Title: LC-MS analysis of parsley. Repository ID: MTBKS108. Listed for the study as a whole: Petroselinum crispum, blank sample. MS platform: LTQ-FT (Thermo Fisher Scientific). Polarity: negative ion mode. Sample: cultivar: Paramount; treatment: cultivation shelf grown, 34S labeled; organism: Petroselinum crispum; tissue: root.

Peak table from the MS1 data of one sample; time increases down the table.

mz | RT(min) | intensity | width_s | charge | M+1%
449.1301 | 27.49 | 1.4e4 | 14 | 1 | 19
425.1299 | 27.57 | 1.8e4 | 18 | 1 | 19
419.1194 | 27.57 | 1.8e4 | 23 | 1 | 21
301.0927 | 27.57 | 1.3e4 | 28 | 1 | 17
535.1666 | 27.60 | 2.7e4 | 16 | 1 | 19
823.2716 | 27.64 | 3.0e4 | 16 | 1 | 36
599.1090 | 27.64 | 1.8e4 | 21 | 1 | 33
597.2037 | 27.67 | 2.3e4 | 14 | 1 | 22
409.1715 | 27.67 | 1.5e4 | 18 | 1 | 14
487.1669 | 27.71 | 3.6e4 | 20 | - | -
482.1881 | 27.71 | 2.8e4 | 20 | 1 | 24
411.1507 | 27.79 | 3.0e4 | 14 | 1 | 13
911.2888 | 27.79 | 1.4e4 | 9 | 1 | 45
617.2085 | 27.94 | 1.2e4 | 23 | - | -
763.2144 | 28.02 | 1.6e4 | 15 | 1 | 38
423.0602 | 28.02 | 1.6e4 | 22 | 1 | 21
587.1829 | 28.05 | 5.1e4 | 18 | 1 | 24
399.1426 | 28.05 | 1.4e4 | 9 | 1 | 15
487.1668 | 28.09 | 5.2e4 | 16 | 1 | 20
482.1880 | 28.09 | 4.9e4 | 16 | 1 | 20
389.1220 | 28.09 | 4.1e4 | 16 | 1 | 14
753.3036 | 28.09 | 2.8e4 | 11 | 1 | 28
573.2402 | 28.09 | 2.6e4 | 9 | 1 | 23
542.2091 | 28.09 | 2.0e4 | 13 | 1 | 25
760.2087 | 28.09 | 1.6e4 | 11 | 1 | 27
542.2456 | 28.09 | 1.5e4 | 11 | 1 | 30
1120.6266 | 28.09 | 1.3e4 | 18 | - | -
1124.1290 | 28.09 | 1.3e4 | 18 | - | -
967.4320 | 28.09 | 1.2e4 | 20 | - | -
469.1199 | 28.12 | 6.2e4 | 13 | 1 | 20
823.2720 | 28.12 | 3.7e4 | 11 | 1 | 35
825.3238 | 28.12 | 2.0e4 | 20 | 1 | 33
964.8375 | 28.12 | 1.7e4 | 23 | - | -
399.1425 | 28.12 | 1.6e4 | 9 | 1 | 13
962.2561 | 28.12 | 1.5e4 | 18 | - | -
483.1122 | 28.12 | 1.5e4 | 18 | - | -
399.1576 | 28.12 | 1.4e4 | 13 | 1 | 23
750.2115 | 28.12 | 1.4e4 | 25 | - | -
597.2039 | 28.16 | 2.0e4 | 11 | 1 | 27
489.1249 | 28.24 | 1.4e4 | 16 | - | -
419.1194 | 28.28 | 1.6e4 | 14 | - | -
301.0928 | 28.32 | 2.2e4 | 16 | 1 | 16
383.0454 | 28.43 | 1.7e4 | 29 | 1 | 16
293.0875 | 28.47 | 2.4e4 | 7 | - | -
249.0979 | 28.47 | 1.7e4 | 7 | - | -
599.1090 | 28.47 | 1.6e4 | 12 | 1 | 24
567.1566 | 28.47 | 1.4e4 | 25 | 1 | 25
433.1351 | 28.52 | 4.1e4 | 22 | 1 | 18
429.1613 | 28.52 | 2.7e4 | 15 | 1 | 17
496.1308 | 28.52 | 2.5e4 | 22 | 1 | 14
411.0403 | 28.52 | 1.3e4 | 30 | 1 | 14
249.0980 | 28.56 | 4.4e4 | 10 | 1 | 12
380.1562 | 28.56 | 3.2e4 | 15 | 1 | 13
677.2507 | 28.56 | 2.4e4 | 13 | 1 | 31
361.1139 | 28.56 | 2.2e4 | 17 | 1 | 18
614.2929 | 28.60 | 3.1e4 | 10 | 1 | 28
674.2513 | 28.60 | 3.0e4 | 13 | 1 | 26
609.2037 | 28.60 | 1.8e4 | 15 | 1 | 30
366.2034 | 28.60 | 1.4e4 | 15 | 1 | 23
293.0877 | 28.64 | 7.4e4 | 15 | - | -
295.1034 | 28.64 | 2.6e4 | 18 | 1 | 11
635.2042 | 28.64 | 1.9e4 | 20 | 1 | 25
455.1769 | 28.68 | 2.4e4 | 18 | - | -
765.2667 | 28.68 | 2.3e4 | 12 | 1 | 29
774.1511 | 28.77 | 1.5e4 | 20 | 1 | 25
380.1560 | 28.93 | 5.4e4 | 12 | 1 | 15
674.2511 | 28.97 | 2.0e4 | 15 | 1 | 25
361.1139 | 29.01 | 3.6e4 | 15 | - | -
455.1769 | 29.01 | 2.4e4 | 13 | 1 | 23
593.1723 | 29.01 | 1.3e4 | 15 | 1 | 20
609.2036 | 29.06 | 2.3e4 | 13 | 1 | 23
293.0876 | 29.10 | 5.9e4 | 17 | - | -
433.1351 | 29.10 | 5.0e4 | 15 | 1 | 22
295.1034 | 29.10 | 1.9e4 | 17 | 1 | 14
724.2300 | 29.10 | 1.5e4 | 15 | 1 | 34
353.1451 | 29.14 | 2.0e4 | 15 | 1 | 17
383.0454 | 29.14 | 1.8e4 | 15 | 1 | 7
476.1410 | 29.14 | 1.4e4 | 20 | 1 | 24
567.1567 | 29.14 | 1.3e4 | 17 | 1 | 29
469.1562 | 29.22 | 1.9e4 | 19 | 1 | 19
496.1307 | 29.22 | 1.6e4 | 17 | 1 | 22
416.1407 | 29.22 | 1.3e4 | 15 | - | -
366.2032 | 29.26 | 1.6e4 | 12 | 1 | 15
351.1295 | 29.34 | 1.7e4 | 42 | 1 | 18
515.0874 | 29.38 | 5.6e4 | 22 | 1 | 19
495.2081 | 29.50 | 1.3e4 | 15 | 1 | 21
409.1713 | 29.55 | 4.6e4 | 14 | 1 | 15
476.1409 | 29.55 | 2.0e4 | 14 | 1 | 19
541.0880 | 29.55 | 1.5e4 | 17 | 1 | 16
469.1561 | 29.58 | 2.1e4 | 17 | 1 | 25
218.1034 | 29.62 | 3.7e4 | 19 | - | -
945.3093 | 29.62 | 1.6e4 | 12 | 1 | 48
565.1409 | 29.70 | 3.9e4 | 17 | 1 | 23
494.1151 | 29.70 | 3.5e4 | 17 | 1 | 20
467.0962 | 29.70 | 1.4e4 | 14 | 1 | 27
560.1619 | 29.70 | 1.4e4 | 17 | 1 | 31
741.2451 | 29.78 | 1.5e4 | 22 | 1 | 34
541.2137 | 29.83 | 1.3e4 | 14 | 1 | 31
309.1189 | 29.87 | 1.5e4 | 36 | 1 | 12
498.2191 | 29.90 | 2.6e4 | 14 | 1 | 18
727.1928 | 29.98 | 2.7e4 | 21 | 1 | 29
218.1035 | 30.02 | 4.4e4 | 11 | - | -
664.1353 | 30.05 | 1.7e4 | 11 | 1 | 21
484.0670 | 30.05 | 1.5e4 | 16 | 1 | 19
565.1409 | 30.09 | 4.2e4 | 14 | 1 | 25
494.1151 | 30.09 | 4.0e4 | 16 | 1 | 19
279.1085 | 30.09 | 2.8e4 | 26 | - | -
560.1618 | 30.09 | 1.7e4 | 14 | 1 | 26
467.0962 | 30.09 | 1.5e4 | 14 | 1 | 17
711.2349 | 30.13 | 5.1e4 | 14 | 1 | 25
515.0876 | 30.13 | 4.4e4 | 14 | 1 | 19
515.1040 | 30.32 | 1.7e4 | 17 | 1 | 19
395.1921 | 30.36 | 2.3e4 | 26 | 1 | 16
563.1251 | 30.41 | 2.8e4 | 17 | 1 | 27
517.1561 | 30.41 | 1.5e4 | 14 | 1 | 28
513.1823 | 30.48 | 6.6e4 | 14 | 1 | 19
523.2031 | 30.48 | 1.5e4 | 40 | - | -
392.0834 | 30.52 | 1.6e4 | 16 | - | -
823.3080 | 30.60 | 5.2e4 | 14 | 1 | 36
643.1878 | 30.60 | 1.9e4 | 14 | 1 | 37
545.1725 | 30.60 | 1.3e4 | 35 | 1 | 23
725.2503 | 30.64 | 1.5e4 | 14 | 1 | 30
475.1455 | 30.71 | 7.1e4 | 16 | 1 | 19
515.1041 | 30.71 | 1.5e4 | 12 | - | -
517.1561 | 30.75 | 1.4e4 | 12 | - | -
563.1252 | 30.79 | 1.6e4 | 14 | - | -
873.2878 | 30.87 | 2.5e4 | 11 | 1 | 29
823.3081 | 30.90 | 6.9e4 | 14 | 1 | 28
839.3398 | 30.94 | 1.7e4 | 14 | 1 | 30
643.1877 | 30.98 | 2.9e4 | 12 | 1 | 29
757.2769 | 30.98 | 2.8e4 | 12 | 1 | 34
359.0983 | 31.06 | 4.1e4 | 14 | 1 | 12
351.1195 | 31.10 | 2.0e4 | 16 | - | -
531.1352 | 31.10 | 1.9e4 | 14 | 1 | 30
315.0720 | 31.14 | 1.3e4 | 14 | - | -
533.1509 | 31.18 | 5.3e4 | 14 | 1 | 22
483.1354 | 31.18 | 3.4e4 | 14 | 1 | 22
447.1142 | 31.22 | 7.5e4 | 14 | 1 | 21
537.1458 | 31.38 | 2.3e4 | 15 | 1 | 21
621.1668 | 31.38 | 1.5e4 | 15 | 1 | 23
437.1298 | 31.42 | 2.0e4 | 15 | 1 | 15
549.1461 | 31.46 | 1.9e4 | 15 | 1 | 26
445.1349 | 31.51 | 7.0e4 | 12 | - | -
970.2782 | 31.59 | 1.6e4 | 18 | 1 | 47
519.1354 | 31.59 | 1.4e4 | 35 | 1 | 27
407.0453 | 31.71 | 1.3e4 | 30 | 1 | 18
411.1506 | 31.76 | 1.7e4 | 17 | 1 | 25
445.1349 | 31.80 | 7.1e4 | 15 | 1 | 18
472.1584 | 31.80 | 1.7e4 | 15 | 1 | 26
693.2239 | 31.80 | 1.5e4 | 27 | 1 | 31
487.0022 | 31.80 | 1.2e4 | 30 | - | -
391.1608 | 32.01 | 3.4e4 | 17 | 1 | 16
447.1142 | 32.13 | 1.3e4 | 12 | - | -
424.1539 | 32.42 | 3.3e4 | 32 | - | -
469.1925 | 32.42 | 1.6e4 | 32 | 1 | 22
490.0012 | 32.42 | 1.3e4 | 20 | 1 | 18
599.1979 | 32.62 | 2.0e4 | 14 | 1 | 25
547.1504 | 32.66 | 3.2e4 | 29 | 1 | 24
411.1268 | 32.70 | 5.8e4 | 26 | - | -
413.1662 | 32.70 | 1.9e4 | 17 | 1 | 20
771.1980 | 32.74 | 5.0e4 | 22 | 1 | 38
569.2087 | 32.74 | 2.0e4 | 24 | 1 | 19
784.1490 | 32.78 | 3.7e4 | 34 | 1 | 28
769.2400 | 32.82 | 2.8e4 | 15 | 1 | 31
595.1514 | 32.82 | 1.4e4 | 15 | 1 | 28
645.2609 | 32.86 | 2.2e4 | 27 | 1 | 25
483.1719 | 32.90 | 3.9e4 | 17 | 1 | 24
523.2032 | 32.90 | 3.6e4 | 24 | 1 | 20
873.8751 | 32.90 | 1.4e4 | 15 | 2 | 89
519.1718 | 32.95 | 3.6e4 | 29 | 1 | 21
583.2031 | 32.98 | 3.0e4 | 15 | 1 | 27
469.0457 | 33.03 | 5.9e4 | 17 | 1 | 15
493.1925 | 33.03 | 2.4e4 | 17 | 1 | 26
521.1513 | 33.03 | 1.4e4 | 15 | 1 | 22
329.0878 | 33.03 | 1.3e4 | 12 | - | -
447.1143 | 33.11 | 1.9e4 | 17 | 1 | 18
524.1257 | 33.19 | 3.8e4 | 17 | 1 | 20
595.1513 | 33.19 | 1.8e4 | 14 | 1 | 23
353.0513 | 33.23 | 1.7e4 | 17 | 1 | 17
477.1613 | 33.27 | 6.3e4 | 17 | 1 | 21
431.1558 | 33.27 | 5.4e4 | 12 | 1 | 16
667.2089 | 33.27 | 3.0e4 | 24 | 1 | 26
557.1720 | 33.27 | 2.7e4 | 27 | 1 | 22
361.1502 | 33.31 | 3.8e4 | 17 | 1 | 17
583.2030 | 33.39 | 3.4e4 | 12 | 1 | 28
329.0877 | 33.39 | 2.4e4 | 17 | 1 | 14
585.2185 | 33.43 | 2.0e4 | 15 | - | -
375.0931 | 33.43 | 1.5e4 | 20 | 1 | 24
709.1827 | 33.43 | 1.4e4 | 15 | 1 | 26
469.0457 | 33.55 | 3.1e4 | 14 | 1 | 15
389.1088 | 33.63 | 2.6e4 | 18 | 1 | 18
343.1033 | 33.63 | 1.9e4 | 18 | 1 | 21
407.1723 | 33.63 | 1.6e4 | 13 | 1 | 23
449.1664 | 33.67 | 2.3e4 | 25 | 1 | 23
527.2346 | 33.70 | 4.5e4 | 22 | 1 | 25
385.0974 | 33.70 | 3.8e4 | 30 | 1 | 22
515.1042 | 33.70 | 1.3e4 | 18 | 1 | 25
829.2152 | 33.77 | 2.8e4 | 11 | 1 | 43
508.1310 | 33.89 | 1.6e4 | 30 | - | -
525.2191 | 33.93 | 1.9e4 | 24 | - | -
1057.3062 | 33.93 | 1.5e4 | 20 | 1 | 42
679.2091 | 33.97 | 2.2e4 | 15 | 1 | 35
965.2778 | 34.01 | 6.4e4 | 19 | 1 | 45
475.1457 | 34.01 | 3.4e4 | 15 | 1 | 22
755.2613 | 34.01 | 1.8e4 | 12 | 1 | 29
887.3035 | 34.01 | 1.5e4 | 11 | 1 | 51
443.1923 | 34.04 | 5.9e4 | 15 | 1 | 26
833.2359 | 34.04 | 4.4e4 | 21 | 1 | 43
934.2469 | 34.04 | 3.0e4 | 12 | 1 | 41
539.1982 | 34.04 | 1.4e4 | 28 | - | -
503.1409 | 34.07 | 6.2e4 | 14 | 1 | 20
601.0884 | 34.07 | 6.0e4 | 16 | 1 | 21
457.1351 | 34.07 | 1.9e4 | 14 | - | -
872.2463 | 34.07 | 1.3e4 | 12 | - | -
889.3336 | 34.07 | 1.3e4 | 21 | 1 | 58
227.0773 | 34.07 | 1.3e4 | 37 | - | -
903.2770 | 34.11 | 3.6e4 | 12 | 1 | 38
579.1568 | 34.11 | 2.6e4 | 32 | 1 | 23
934.2835 | 34.11 | 1.6e4 | 10 | 1 | 44
531.1356 | 34.13 | 2.1e4 | 18 | 1 | 25
731.2034 | 34.13 | 1.7e4 | 16 | 1 | 28
1013.3153 | 34.13 | 1.2e4 | 14 | 1 | 54
863.2831 | 34.17 | 4.7e4 | 14 | 1 | 39
513.2190 | 34.17 | 2.4e4 | 27 | 1 | 24
648.2144 | 34.20 | 2.1e4 | 14 | 1 | 27
430.1567 | 34.28 | 2.4e4 | 13 | 1 | 17
570.2406 | 34.28 | 1.8e4 | 13 | 1 | 22
393.1766 | 34.31 | 5.8e4 | 13 | 1 | 17
613.1773 | 34.31 | 3.7e4 | 27 | - | -
887.3033 | 34.31 | 2.0e4 | 11 | 1 | 41
582.1677 | 34.31 | 1.4e4 | 13 | 1 | 31
937.2840 | 34.35 | 1.3e4 | 13 | 1 | 47
1081.3632 | 34.38 | 1.3e4 | 16 | 1 | 42
695.2401 | 34.42 | 4.8e4 | 20 | 1 | 29
503.1773 | 34.42 | 2.1e4 | 24 | - | -
480.1361 | 34.42 | 1.6e4 | 13 | - | -
717.2244 | 34.50 | 3.4e4 | 12 | 1 | 34
539.2345 | 34.54 | 1.3e4 | 16 | 1 | 26
525.1617 | 34.58 | 3.1e4 | 30 | 1 | 24
502.1569 | 34.58 | 2.7e4 | 14 | 1 | 18
963.2992 | 34.58 | 2.2e4 | 12 | 1 | 52
536.1245 | 34.62 | 2.7e4 | 32 | 1 | 20
407.0454 | 34.69 | 3.9e4 | 13 | 1 | 17
583.2034 | 34.69 | 2.0e4 | 47 | - | -
493.1927 | 34.69 | 1.7e4 | 27 | - | -
601.1675 | 34.69 | 1.4e4 | 28 | 1 | 24
537.1979 | 34.69 | 1.3e4 | 18 | - | -
362.0728 | 34.72 | 1.3e4 | 30 | - | -
728.2117 | 34.76 | 3.6e4 | 21 | 1 | 32
585.1826 | 34.76 | 1.6e4 | 15 | 1 | 24
741.2455 | 34.83 | 2.3e4 | 13 | 1 | 42
345.0827 | 34.83 | 1.9e4 | 28 | - | -
817.2405 | 34.83 | 1.4e4 | 23 | 1 | 32
323.1347 | 34.87 | 7.3e4 | 21 | 1 | 13
1027.2945 | 34.87 | 2.8e4 | 21 | 1 | 43
1145.3238 | 34.87 | 1.8e4 | 15 | 1 | 60
654.1513 | 34.87 | 1.5e4 | 15 | 1 | 34
429.1403 | 34.90 | 2.7e4 | 24 | 1 | 19
847.2879 | 34.90 | 2.1e4 | 23 | 1 | 38
593.2087 | 34.94 | 5.6e4 | 28 | 1 | 31
965.3151 | 34.97 | 3.6e4 | 13 | 1 | 43
395.1685 | 35.00 | 1.3e4 | 17 | - | -
517.1563 | 35.04 | 4.2e4 | 28 | - | -
561.1462 | 35.12 | 2.5e4 | 16 | 1 | 21
517.1200 | 35.12 | 1.8e4 | 26 | 1 | 30
1331.4708 | 35.18 | 3.1e4 | 22 | 1 | 71
595.1672 | 35.18 | 1.3e4 | 18 | 1 | 31
714.2331 | 35.22 | 2.7e4 | 26 | - | -
1091.4051 | 35.22 | 1.7e4 | 16 | 1 | 44
539.1983 | 35.26 | 1.6e4 | 24 | 1 | 30
495.1718 | 35.33 | 2.5e4 | 26 | 1 | 21
589.1771 | 35.33 | 1.4e4 | 17 | 1 | 25
478.2030 | 35.37 | 1.8e4 | 17 | 1 | 16
713.2296 | 35.40 | 7.6e4 | 26 | - | -
661.1982 | 35.44 | 7.2e4 | 19 | - | -
531.1720 | 35.44 | 2.9e4 | 30 | 1 | 25
285.0616 | 35.44 | 1.7e4 | 30 | - | -
579.1932 | 35.44 | 1.4e4 | 14 | 1 | 20
587.2557 | 35.51 | 2.3e4 | 15 | 1 | 24
549.1253 | 35.51 | 1.2e4 | 15 | 1 | 37
455.1769 | 35.54 | 2.2e4 | 24 | 1 | 25
659.2403 | 35.54 | 2.2e4 | 21 | 1 | 34
662.2017 | 35.54 | 2.0e4 | 19 | 1 | 53
605.2089 | 35.54 | 1.6e4 | 15 | 1 | 30
508.2038 | 35.54 | 1.3e4 | 15 | - | -
901.2259 | 35.58 | 2.3e4 | 18 | 1 | 43
442.1565 | 35.58 | 2.2e4 | 20 | 1 | 22
523.2035 | 35.62 | 2.2e4 | 24 | 1 | 21
497.2241 | 35.66 | 2.1e4 | 13 | 1 | 22
361.1503 | 35.69 | 4.9e4 | 18 | 1 | 14
787.1933 | 35.69 | 1.9e4 | 16 | 1 | 35
547.1306 | 35.77 | 5.1e4 | 18 | 1 | 25
519.1719 | 35.77 | 2.3e4 | 29 | 1 | 21
529.2503 | 35.80 | 1.3e4 | 20 | 1 | 28
857.1998 | 35.87 | 1.4e4 | 18 | 1 | 38
795.3290 | 35.91 | 3.7e4 | 13 | 1 | 41
469.2292 | 35.91 | 1.3e4 | 20 | - | -
509.2239 | 35.95 | 2.0e4 | 18 | 1 | 27
941.3509 | 36.02 | 6.3e4 | 19 | 1 | 41
727.2087 | 36.02 | 1.8e4 | 41 | - | -
507.2084 | 36.06 | 5.2e4 | 21 | 1 | 23
915.2779 | 36.06 | 3.8e4 | 21 | 1 | 45
751.2668 | 36.06 | 1.6e4 | 19 | 1 | 40
379.1610 | 36.09 | 4.9e4 | 17 | - | -
705.2612 | 36.09 | 3.5e4 | 19 | 1 | 35
833.3085 | 36.09 | 1.6e4 | 19 | 1 | 45
591.1568 | 36.09 | 1.3e4 | 30 | 1 | 40
873.2306 | 36.09 | 1.2e4 | 12 | - | -
647.2192 | 36.13 | 3.5e4 | 21 | 1 | 29
388.0886 | 36.13 | 1.7e4 | 27 | - | -
677.1931 | 36.16 | 4.8e4 | 25 | 1 | 41
437.0561 | 36.16 | 4.0e4 | 16 | 1 | 18
977.2945 | 36.16 | 3.8e4 | 14 | 1 | 40
939.2781 | 36.16 | 2.5e4 | 16 | 1 | 55
741.1879 | 36.16 | 2.1e4 | 21 | 1 | 38
525.2191 | 36.16 | 1.7e4 | 23 | - | -
454.1355 | 36.16 | 1.6e4 | 27 | 1 | 32
507.1721 | 36.16 | 1.4e4 | 32 | 1 | 17
619.2243 | 36.19 | 5.2e4 | 16 | 1 | 27
935.2467 | 36.19 | 4.2e4 | 14 | 1 | 46
989.3151 | 36.19 | 3.4e4 | 14 | 1 | 42
401.1088 | 36.19 | 1.7e4 | 23 | 1 | 30
655.1517 | 36.19 | 1.5e4 | 18 | 1 | 30
735.2347 | 36.22 | 6.8e4 | 19 | 1 | 33
863.2984 | 36.22 | 1.3e4 | 10 | 1 | 44
563.2346 | 36.22 | 1.2e4 | 25 | - | -
497.1512 | 36.26 | 3.1e4 | 26 | 1 | 29
777.3393 | 36.26 | 1.3e4 | 16 | 1 | 28
293.1240 | 36.29 | 3.8e4 | 21 | 1 | 14
511.2033 | 36.29 | 1.9e4 | 21 | 1 | 30
613.1773 | 36.33 | 4.8e4 | 13 | 1 | 35
659.1828 | 36.33 | 3.7e4 | 21 | 1 | 24
641.1725 | 36.37 | 3.7e4 | 14 | 1 | 27
415.0882 | 36.37 | 2.1e4 | 28 | - | -
759.2351 | 36.41 | 1.6e4 | 18 | 1 | 32
497.1875 | 36.48 | 5.7e4 | 19 | 1 | 20
485.1777 | 36.48 | 5.4e4 | 14 | 1 | 22
531.1831 | 36.48 | 3.0e4 | 12 | 1 | 22
549.1253 | 36.52 | 2.0e4 | 18 | 1 | 32
583.2031 | 36.56 | 7.7e4 | 16 | 1 | 28
433.2080 | 36.56 | 1.6e4 | 15 | 1 | 19
515.1406 | 36.60 | 3.9e4 | 27 | - | -
437.0560 | 36.60 | 3.8e4 | 17 | 1 | 20
605.1725 | 36.60 | 1.7e4 | 31 | 1 | 33
373.1502 | 36.60 | 1.6e4 | 15 | 1 | 21
679.2451 | 36.60 | 1.4e4 | 21 | 1 | 25
677.2294 | 36.64 | 6.0e4 | 17 | 1 | 31
525.2191 | 36.64 | 1.9e4 | 17 | 1 | 27
431.1196 | 36.64 | 1.4e4 | 20 | 1 | 18
559.2396 | 36.67 | 1.6e4 | 20 | 1 | 21
993.2530 | 36.67 | 1.3e4 | 10 | - | -
609.2037 | 36.70 | 2.6e4 | 24 | 1 | 23
665.2297 | 36.74 | 5.2e4 | 20 | 1 | 29
771.1984 | 36.78 | 5.6e4 | 17 | 1 | 34
505.1928 | 36.78 | 2.7e4 | 24 | 1 | 25
707.2404 | 36.81 | 2.7e4 | 22 | 1 | 36
605.2088 | 36.81 | 2.7e4 | 24 | 1 | 28
361.1504 | 36.85 | 2.6e4 | 20 | 1 | 17
399.0932 | 36.89 | 2.7e4 | 26 | 1 | 16
729.1882 | 36.89 | 2.0e4 | 22 | 1 | 38
947.2466 | 36.89 | 1.7e4 | 18 | 1 | 47
379.1610 | 36.89 | 1.4e4 | 16 | 1 | 17
445.1352 | 36.97 | 1.7e4 | 28 | 1 | 29
497.2240 | 36.97 | 1.4e4 | 24 | 1 | 26
471.1507 | 37.01 | 6.1e4 | 15 | 1 | 24
707.1831 | 37.01 | 1.8e4 | 15 | 1 | 39
461.2029 | 37.04 | 1.4e4 | 47 | 1 | 28
487.1094 | 37.04 | 1.2e4 | 28 | - | -
523.2035 | 37.07 | 1.7e4 | 21 | 1 | 22
685.1621 | 37.11 | 4.9e4 | 19 | - | -
755.2397 | 37.11 | 4.2e4 | 14 | 1 | 34
453.1977 | 37.11 | 2.5e4 | 15 | 1 | 21
467.1771 | 37.11 | 2.0e4 | 17 | 1 | 25
721.2193 | 37.11 | 1.5e4 | 17 | 1 | 50
433.2079 | 37.14 | 2.5e4 | 17 | 1 | 23
813.2091 | 37.14 | 1.8e4 | 19 | - | -
473.1663 | 37.18 | 2.0e4 | 14 | 1 | 24
635.2192 | 37.21 | 1.8e4 | 21 | 1 | 30
464.1410 | 37.25 | 5.7e4 | 21 | 1 | 21
535.1669 | 37.25 | 3.4e4 | 21 | 1 | 29
437.1220 | 37.25 | 2.6e4 | 19 | 1 | 17
903.2422 | 37.25 | 1.5e4 | 15 | 1 | 54
905.3298 | 37.25 | 1.5e4 | 15 | 1 | 42
763.2482 | 37.25 | 1.3e4 | 15 | - | -
530.1880 | 37.28 | 4.4e4 | 17 | - | -
849.3036 | 37.28 | 3.7e4 | 13 | 1 | 41
705.2246 | 37.28 | 1.5e4 | 21 | - | -
499.1458 | 37.32 | 2.0e4 | 23 | 1 | 24
473.1301 | 37.32 | 1.7e4 | 21 | - | -
919.3093 | 37.32 | 1.3e4 | 21 | 1 | 47
503.1773 | 37.36 | 3.4e4 | 36 | 1 | 28
747.1987 | 37.36 | 3.2e4 | 19 | 1 | 33
519.2449 | 37.36 | 1.9e4 | 19 | 1 | 32
861.3034 | 37.39 | 2.6e4 | 13 | 1 | 41
509.1513 | 37.46 | 3.4e4 | 26 | 1 | 24
551.1772 | 37.46 | 2.8e4 | 29 | 1 | 32
495.2083 | 37.46 | 2.0e4 | 21 | 1 | 26
595.2970 | 37.46 | 1.8e4 | 12 | 1 | 22
531.1356 | 37.49 | 1.3e4 | 28 | - | -
379.0671 | 37.53 | 3.9e4 | 17 | 1 | 22
